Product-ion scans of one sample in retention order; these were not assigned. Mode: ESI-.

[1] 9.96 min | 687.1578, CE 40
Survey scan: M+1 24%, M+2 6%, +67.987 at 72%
59.0132 : 26
112.9861 : 100
180.9732 : 32
248.9615 : 39
279.2359 : 55
281.2502 : 36
300.9689 : 67
301.0097 : 92
347.2229 : 51
483.2777 : 39

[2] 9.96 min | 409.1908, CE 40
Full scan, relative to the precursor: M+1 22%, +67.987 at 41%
78.9578 : 33
90.9710 : 3
96.9694 : 3
118.9651 : 9
146.9602 : 3
152.9949 : 72
160.9760 : 15
255.2339 : 4
279.2332 : 5
300.9862 : 2
359.1550 : 3
361.1709 : 7
363.3328 : 2
379.1815 : 4
381.1946 : 6
409.1966 : 100

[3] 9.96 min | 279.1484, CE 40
214.9468 : 100

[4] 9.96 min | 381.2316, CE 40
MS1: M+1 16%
79.9562 : 5
96.9590 : 41
99.9257 : 2
100.9259 : 2
101.9234 : 1
116.9287 : 2
117.9195 : 1
117.9291 : 2
118.9271 : 2
122.9760 : 2
149.0980 : 3
205.1593 : 3
300.9678 : 2
301.0108 : 3
335.3332 : 4
381.2315 : 100

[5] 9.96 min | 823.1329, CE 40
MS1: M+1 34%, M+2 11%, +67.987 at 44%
102.0799 : 10
122.9260 : 9
214.0307 : 100
214.0573 : 63
228.2068 : 12
281.0280 : 10
300.9964 : 53
352.1411 : 11
655.5507 : 10

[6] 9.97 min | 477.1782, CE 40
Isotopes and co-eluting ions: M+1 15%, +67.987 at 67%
78.9580 : 14
118.9663 : 9
146.9605 : 22
152.9949 : 35
160.9778 : 10
174.9555 : 33
213.9466 : 3
213.9792 : 3
214.0141 : 15
214.0540 : 13
214.0909 : 3
221.7493 : 6
279.2379 : 3
300.9886 : 7
361.1714 : 4
379.1838 : 4
380.7313 : 3
381.2017 : 9
409.1890 : 100
409.2397 : 18

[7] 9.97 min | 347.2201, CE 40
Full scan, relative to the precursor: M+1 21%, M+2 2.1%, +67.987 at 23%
213.9923 : 4
279.2329 : 100
347.2204 : 59

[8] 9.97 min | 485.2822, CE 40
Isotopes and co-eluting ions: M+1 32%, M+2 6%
53.9196 : 4
53.9229 : 1
62.9629 : 3
78.9584 : 1
213.9503 : 1
213.9920 : 2
257.2410 : 1
280.1271 : 1
300.9797 : 1
421.3174 : 1
469.2514 : 4
470.2639 : 1
485.2822 : 100

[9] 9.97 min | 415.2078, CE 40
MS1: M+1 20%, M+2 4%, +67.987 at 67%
112.9845 : 51
152.9953 : 7
279.2013 : 4
279.2332 : 100
300.9964 : 6
347.2205 : 87

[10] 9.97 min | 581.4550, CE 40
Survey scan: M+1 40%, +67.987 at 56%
214.0091 : 4
279.2329 : 100
581.4554 : 77

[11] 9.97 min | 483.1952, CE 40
78.9579 : 11
112.9845 : 22
152.9950 : 30
227.0321 : 5
255.2330 : 100
279.2331 : 21
347.2204 : 28

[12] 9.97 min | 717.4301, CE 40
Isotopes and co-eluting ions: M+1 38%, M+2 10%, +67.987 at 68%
112.9845 : 20
177.1272 : 4
270.0294 : 4
279.2332 : 100
301.0052 : 21
312.0830 : 4
347.2207 : 93
458.7208 : 5
581.4543 : 27
710.3160 : 9
710.4472 : 5

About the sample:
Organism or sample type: Triticum aestivum
Acquired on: Thermo Q Exactive HF-X Orbitrap
Preparation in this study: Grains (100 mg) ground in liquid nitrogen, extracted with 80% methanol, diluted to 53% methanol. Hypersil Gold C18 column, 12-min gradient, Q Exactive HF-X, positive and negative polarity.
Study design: Two high-quality wheat cultivars with different processing quality were compared by untargeted metabolomics of mature grains. The design compares cultivar ZM7698 with ZM22 (the control), with six replicates each, in positive and negative ionisation modes.
Sample: strain: Zhoumai 22; extract: 80% methanol; method: negative polarity, C18; material: grain
Dataset: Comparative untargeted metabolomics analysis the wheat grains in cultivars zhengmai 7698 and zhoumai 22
